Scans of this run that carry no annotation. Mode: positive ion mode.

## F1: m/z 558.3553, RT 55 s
# M/Z|INTENSITY
100.083|50
166.031|10
173.070|6
177.142|12
195.155|15
237.075|22
238.201|11
266.198|56
267.200|10
294.265|17
322.264|100
323.267|23
324.271|5
466.361|5
530.360|14
558.355|10

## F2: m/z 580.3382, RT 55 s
# M/Z|INTENSITY
344.248|13
415.289|9
446.256|5
516.338|100
517.341|32
518.343|6
580.338|82

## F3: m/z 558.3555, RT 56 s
# M/Z|INTENSITY
100.083|39
166.031|11
173.073|9
177.143|8
195.154|13
237.075|29
238.202|10
266.198|64
267.200|15
294.267|13
322.264|100
323.269|22
466.358|6
530.359|11
531.359|5
558.355|15

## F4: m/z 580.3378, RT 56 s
# M/Z|INTENSITY
100.083|6
344.249|10
415.284|6
516.338|100
517.341|35
518.341|9
562.330|4
580.337|80

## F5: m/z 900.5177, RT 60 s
# M/Z|INTENSITY
148.088|43
149.090|9
164.085|7
194.099|8
224.111|7
274.131|5
290.161|13
359.224|18
360.228|10
373.238|8
415.210|5
458.294|25
459.313|5
486.291|100
487.296|26
622.026|7
677.392|93
678.394|35
679.399|9
900.509|7

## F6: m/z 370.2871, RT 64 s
# M/Z|INTENSITY
69.035|6
83.054|8
97.071|9
107.058|5
111.055|10
111.088|5
114.066|9
121.074|12
125.106|8
128.081|24
139.088|5
142.098|14
151.092|5
153.103|9
156.115|19
163.124|7
167.121|11
184.150|28
198.166|18
212.183|34
219.193|11
238.208|5
266.242|5
268.249|100
269.253|7

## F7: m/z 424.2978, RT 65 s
# M/Z|INTENSITY
114.100|21
290.233|100
291.237|16
392.269|19
393.277|6
424.299|32

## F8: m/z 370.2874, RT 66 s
# M/Z|INTENSITY
69.035|5
83.054|7
97.071|9
107.057|8
111.053|8
111.089|14
114.064|10
121.074|7
123.090|10
128.081|24
135.093|8
142.099|26
149.110|11
153.104|8
156.115|9
163.126|17
164.129|5
167.123|12
170.134|9
181.139|9
184.151|25
198.166|33
212.184|29
219.196|8
226.202|5
237.204|7
268.250|100
269.253|17

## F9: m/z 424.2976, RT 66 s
# M/Z|INTENSITY
114.101|28
130.979|5
139.012|6
290.233|100
291.238|27
292.237|6
392.274|13
422.247|7
424.295|38

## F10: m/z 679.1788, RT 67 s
# M/Z|INTENSITY
121.075|47
150.069|16
157.055|30
184.023|70
193.035|10
201.015|9
201.050|100
211.037|14
276.110|19
357.095|42
359.092|14
383.075|41
385.091|26
387.086|9
393.073|34
395.071|19
401.088|56
402.091|11
421.068|17
423.068|11
585.160|61
586.162|21
587.157|27
621.137|91
622.138|26
623.133|69
624.137|13
625.132|13

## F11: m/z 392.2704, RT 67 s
# M/Z|INTENSITY
148.999|45
279.237|6
290.233|100
291.235|18
329.161|5
392.271|38

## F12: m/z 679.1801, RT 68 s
# M/Z|INTENSITY
121.074|49
157.055|38
184.022|78
185.026|10
201.015|17
201.051|100
202.054|9
211.036|12
248.114|14
276.110|21
357.095|36
359.091|12
383.077|41
385.090|29
386.095|9
393.074|31
395.070|19
401.088|53
403.214|10
421.069|14
423.068|9
585.160|56
586.160|17
587.156|27
621.137|77
622.140|22
623.134|59
624.134|15

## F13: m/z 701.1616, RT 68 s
# M/Z|INTENSITY
290.083|5
359.073|4
563.147|12
565.144|6
607.142|100
608.146|28
609.141|35
610.139|9
619.183|6
643.122|29
644.007|6
645.117|15
663.172|13
664.166|6
665.182|52
666.187|13
667.182|20
668.182|6
699.150|6
701.163|26

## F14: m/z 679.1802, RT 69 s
# M/Z|INTENSITY
121.074|41
150.069|12
157.055|21
164.085|24
184.022|60
201.015|12
201.050|92
211.036|12
248.114|76
276.109|79
357.095|31
383.076|38
385.089|24
387.091|16
393.073|18
395.070|15
401.089|45
403.215|39
421.067|19
423.068|11
530.320|25
585.158|60
586.162|18
587.153|25
621.136|100
622.140|22
623.134|56
624.135|13

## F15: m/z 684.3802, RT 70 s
# M/Z|INTENSITY
121.075|5
150.068|15
156.079|8
164.085|25
184.022|8
201.051|9
248.113|78
249.116|13
276.110|100
277.114|15
383.075|4
401.085|5
403.216|55
404.220|11
530.320|26
531.325|8
587.159|5
623.134|10
624.133|5

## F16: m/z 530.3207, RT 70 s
# M/Z|INTENSITY
150.068|7
156.078|5
164.086|61
190.064|4
224.146|6
248.113|100
249.117|13
276.110|47
277.113|7
403.216|17
530.314|4

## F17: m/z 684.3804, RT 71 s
# M/Z|INTENSITY
121.075|8
150.068|8
156.080|7
164.085|29
165.087|4
184.023|7
201.051|9
248.113|98
249.116|14
276.109|100
277.113|20
359.094|4
383.075|5
395.070|5
401.086|4
403.216|68
404.219|15
530.319|28
531.322|8
587.156|6
623.132|12
624.136|7

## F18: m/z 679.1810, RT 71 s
# M/Z|INTENSITY
121.075|56
157.055|34
164.085|24
184.022|57
201.051|95
248.113|100
276.110|87
357.094|38
359.093|13
383.077|43
385.093|38
393.072|38
395.072|18
401.087|56
403.217|57
421.070|18
423.065|12
530.322|27
585.160|71
586.165|20
587.157|29
599.231|27
621.136|75
622.137|24
623.135|74
624.136|12
625.134|13
643.222|18

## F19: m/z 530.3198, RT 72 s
# M/Z|INTENSITY
128.080|4
164.084|75
165.090|11
212.066|6
224.146|7
248.113|100
249.117|13
268.097|7
276.109|69
277.114|10
403.213|8
404.220|6
467.261|5
530.325|10

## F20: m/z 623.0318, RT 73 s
# M/Z|INTENSITY
125.965|4
289.931|7
290.915|4
331.945|10
351.951|7
353.947|4
373.957|4
393.964|20
395.960|4
413.971|13
415.966|13
455.983|18
457.978|6
475.989|20
477.986|33
478.981|4
540.004|89
541.006|9
558.016|29
623.032|100

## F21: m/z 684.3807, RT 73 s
# M/Z|INTENSITY
156.080|8
164.085|27
184.024|5
248.113|100
249.117|16
276.110|95
277.114|19
403.216|52
404.220|18
446.294|5
530.319|23
531.324|10
587.162|4
623.133|7
624.138|4
681.200|8

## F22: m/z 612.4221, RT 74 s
# M/Z|INTENSITY
84.998|27
86.066|11
156.116|20
171.080|33
172.084|5
199.078|51
200.082|5
284.173|12
312.169|100
313.173|20

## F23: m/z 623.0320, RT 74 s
# M/Z|INTENSITY
269.924|4
287.935|4
289.931|6
290.915|4
331.943|12
333.940|4
351.951|7
353.946|4
373.957|4
393.964|19
395.959|4
413.970|12
415.966|11
455.983|17
457.978|5
475.990|20
477.985|34
478.985|4
540.004|87
541.005|10
558.015|27
623.032|100

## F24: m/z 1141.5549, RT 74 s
# M/Z|INTENSITY
252.118|3
295.166|5
321.184|4
349.177|7
418.235|2
446.235|2
597.282|3
663.323|2
668.323|4
696.317|3
697.327|2
765.375|9
766.384|4
793.370|11
794.372|3
890.421|3
891.419|2
919.456|2
947.445|2
1016.506|4
1017.504|2
1044.501|5
1045.502|5
1113.557|33
1114.562|22
1115.566|7
1116.575|2
1141.554|100

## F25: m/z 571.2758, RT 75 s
# M/Z|INTENSITY
70.031|16
126.031|5
172.090|28
173.093|5
181.078|6
224.121|14
226.162|6
252.119|15
254.163|6
317.119|14
321.180|100
322.183|24
334.653|7
335.156|6
349.177|79
350.181|17
351.181|5
383.187|10
383.687|6
395.165|5
418.238|44
419.242|13
446.232|17
497.218|13
498.220|6
514.241|13
515.245|6
515.295|7

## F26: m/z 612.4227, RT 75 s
# M/Z|INTENSITY
84.997|29
86.066|11
103.011|5
156.116|18
171.081|33
199.079|48
200.081|6
284.172|16
312.169|100
313.173|24

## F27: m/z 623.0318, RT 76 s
# M/Z|INTENSITY
269.924|4
287.935|4
289.932|6
290.916|4
331.945|11
333.941|4
351.951|8
353.947|4
373.958|4
393.964|21
395.959|4
413.971|13
415.966|12
455.983|17
457.979|5
475.989|20
477.986|34
478.985|4
540.005|88
541.007|10
558.015|29
623.032|100

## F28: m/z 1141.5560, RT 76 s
# M/Z|INTENSITY
252.119|3
295.164|4
321.181|3
349.179|5
446.235|2
597.289|3
663.326|3
668.318|4
696.319|3
765.378|11
766.376|5
793.371|8
794.377|4
862.433|2
890.428|3
891.430|3
919.453|2
947.456|3
1016.503|4
1017.511|2
1044.495|7
1045.507|4
1070.516|2
1113.562|36
1114.561|22
1115.563|8
1116.570|2
1141.554|100

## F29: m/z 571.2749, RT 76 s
# M/Z|INTENSITY
70.032|12
86.065|14
172.091|30
181.079|6
182.063|6
215.063|5
224.123|16
252.117|13
254.160|17
283.130|6
295.166|10
317.118|10
321.182|100
322.185|30
334.650|6
349.177|83
350.179|15
383.183|14
383.686|12
395.165|12
418.239|47
419.242|7
446.232|21
449.244|6
497.214|17
514.243|9
515.250|7
515.300|9

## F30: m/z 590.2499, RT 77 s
# M/Z|INTENSITY
210.128|4
276.148|3
294.158|4
321.182|3
402.159|20
402.658|6
459.308|4
473.703|3
485.176|7
485.677|4
527.719|8
528.211|4
532.714|3
533.214|4
533.736|4
541.721|3
567.256|4
568.266|3
568.758|3
569.249|8
576.249|50
576.754|52
577.257|23
577.763|3
578.252|3
578.746|3
588.403|7
590.249|100

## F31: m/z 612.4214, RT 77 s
# M/Z|INTENSITY
84.997|32
86.065|14
103.010|7
156.116|22
171.079|43
189.093|4
199.078|64
206.098|5
216.084|19
234.095|4
284.172|10
312.170|100
313.172|13

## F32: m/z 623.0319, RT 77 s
# M/Z|INTENSITY
269.923|4
287.934|4
289.931|7
290.916|4
291.928|4
329.948|4
331.943|11
351.951|8
353.947|4
373.956|4
393.964|22
395.961|4
413.971|13
415.966|13
455.983|20
457.980|6
475.990|20
477.986|36
478.985|4
540.004|89
541.007|9
558.015|29
623.032|100

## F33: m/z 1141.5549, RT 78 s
# M/Z|INTENSITY
195.096|2
252.119|2
295.164|4
321.183|2
349.177|7
418.235|2
446.237|2
571.275|3
663.320|3
668.320|3
696.316|4
765.371|9
766.379|4
793.375|9
794.377|5
890.431|5
919.442|2
947.449|3
948.452|2
1016.513|3
1017.513|3
1044.502|7
1045.511|5
1113.562|37
1114.564|24
1115.566|10
1116.573|2
1141.554|100

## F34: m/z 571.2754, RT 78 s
# M/Z|INTENSITY
70.031|16
86.065|9
172.092|68
181.077|12
182.058|7
224.124|22
225.128|7
226.161|9
252.120|20
254.161|26
255.165|8
295.168|8
317.114|18
321.182|100
322.184|30
349.178|97
350.182|21
383.182|19
383.682|14
395.167|10
418.239|42
419.241|19
437.338|8
446.236|17
447.238|6
497.218|21
514.246|17
543.292|9

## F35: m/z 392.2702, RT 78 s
# M/Z|INTENSITY
149.001|41
246.029|4
263.149|26
264.149|4
290.233|100
291.235|19
292.247|5
309.166|7
390.254|9
390.284|8
392.269|36

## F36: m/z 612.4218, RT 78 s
# M/Z|INTENSITY
84.998|27
86.066|7
156.115|23
171.080|54
199.079|46
212.069|13
216.084|84
217.089|10
234.098|11
244.120|9
284.172|11
312.170|100
313.173|20
325.162|5
399.200|6

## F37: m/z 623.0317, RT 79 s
# M/Z|INTENSITY
269.923|5
287.935|4
289.931|7
290.915|4
329.948|4
331.944|13
333.940|4
351.951|8
353.947|5
373.956|4
393.963|23
395.961|4
413.970|15
415.967|14
455.983|19
457.978|7
475.990|22
477.986|38
478.982|4
540.004|95
541.006|11
558.015|33
623.032|100

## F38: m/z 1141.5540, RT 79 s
# M/Z|INTENSITY
252.120|3
295.163|4
321.179|5
349.175|4
418.238|2
446.237|2
597.281|2
625.284|2
663.333|2
668.318|3
696.313|3
765.376|11
766.374|4
793.370|10
794.374|4
795.366|2
890.422|3
919.454|2
947.447|3
1016.510|4
1017.510|2
1044.500|6
1045.508|5
1113.562|30
1114.562|21
1115.564|9
1116.569|2
1141.553|100

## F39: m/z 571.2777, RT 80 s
# M/Z|INTENSITY
70.031|18
172.092|36
182.062|6
195.094|8
224.121|14
226.166|17
252.118|29
254.161|35
255.162|8
283.133|8
317.123|9
318.118|10
321.183|100
322.183|30
334.650|6
349.180|56
350.184|17
351.186|8
383.180|12
418.240|41
419.235|10
446.234|14
449.246|6
451.230|6
497.212|18
514.246|12
543.295|8
566.276|7

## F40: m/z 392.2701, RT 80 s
# M/Z|INTENSITY
149.000|36
263.147|19
264.149|6
290.234|100
291.237|12
309.164|4
327.166|5
390.255|13
392.270|28

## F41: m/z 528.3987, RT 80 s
# M/Z|INTENSITY
86.065|46
156.115|33
157.120|6
200.145|91
201.149|11
228.143|100
229.147|13
276.107|6
301.236|4

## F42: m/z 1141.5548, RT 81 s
# M/Z|INTENSITY
195.093|2
212.122|3
252.120|5
295.167|4
321.183|5
349.178|6
418.239|4
446.237|5
668.324|5
696.318|3
722.326|2
765.379|10
766.376|8
793.372|11
794.369|7
862.422|2
890.428|5
919.449|2
947.444|3
1016.517|4
1017.509|3
1044.513|7
1045.502|4
1113.556|41
1114.565|26
1115.568|9
1116.567|2
1141.556|100

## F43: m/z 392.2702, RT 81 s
# M/Z|INTENSITY
149.000|43
150.002|6
182.098|8
263.149|24
290.234|100
291.235|10
390.255|8
392.270|26

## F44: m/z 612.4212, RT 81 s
# M/Z|INTENSITY
84.997|35
86.065|14
156.118|16
171.080|25
199.077|47
200.081|5
212.069|8
216.084|45
217.088|6
234.097|5
244.117|5
284.172|14
312.169|100
313.169|13

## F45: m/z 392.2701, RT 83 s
# M/Z|INTENSITY
124.996|5
149.001|47
200.109|12
263.148|27
290.234|100
291.237|15
325.131|5
390.266|13
392.269|27

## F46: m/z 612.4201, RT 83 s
# M/Z|INTENSITY
84.997|35
86.067|17
156.115|29
171.080|35
199.077|65
200.082|4
212.066|7
216.084|45
217.087|6
284.171|14
286.110|4
312.169|100
313.173|19
399.201|4

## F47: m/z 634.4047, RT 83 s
# M/Z|INTENSITY
124.997|2
156.117|3
210.132|10
232.119|7
239.074|42
240.080|9
250.128|3
263.162|3
352.164|57
353.166|8
354.174|3
355.257|3
479.269|26
480.274|8
622.023|2
634.404|100

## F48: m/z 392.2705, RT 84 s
# M/Z|INTENSITY
105.041|6
148.999|32
150.001|4
167.012|5
263.148|32
264.151|8
290.234|100
291.237|17
390.255|18
392.272|19

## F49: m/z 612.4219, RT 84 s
# M/Z|INTENSITY
84.997|42
86.065|11
156.115|30
171.079|38
199.078|54
212.065|4
216.085|41
244.119|5
284.175|10
312.169|100
313.172|20

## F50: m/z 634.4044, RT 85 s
# M/Z|INTENSITY
124.995|4
156.114|3
210.127|5
232.116|5
239.073|45
240.074|5
352.165|57
353.169|16
355.247|4
377.234|2
479.269|28
480.272|11
632.385|2
634.405|100

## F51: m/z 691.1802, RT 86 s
# M/Z|INTENSITY
86.065|11
121.074|8
129.969|7
154.046|4
180.027|9
182.007|7
193.024|18
198.040|100
199.041|11
200.019|28
211.036|79
212.039|10
215.067|99
216.070|8
238.048|5
239.033|39
240.034|5
417.154|7
435.109|13
436.107|4
449.102|9
451.098|5
453.123|24
454.125|6
455.126|7
477.097|7
655.200|5
691.180|19

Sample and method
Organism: Moorena bouillonii
MS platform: impact HD
Sample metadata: shrimp association: shrimp; material: cyanobacterial biomass; latitude and longitude as deposited: 14.33 S, 170.80 W; setting: American Samoa; extract: dichloromethane-methanol (2:1)
Title: Moorena bouillonii extracts
Accession: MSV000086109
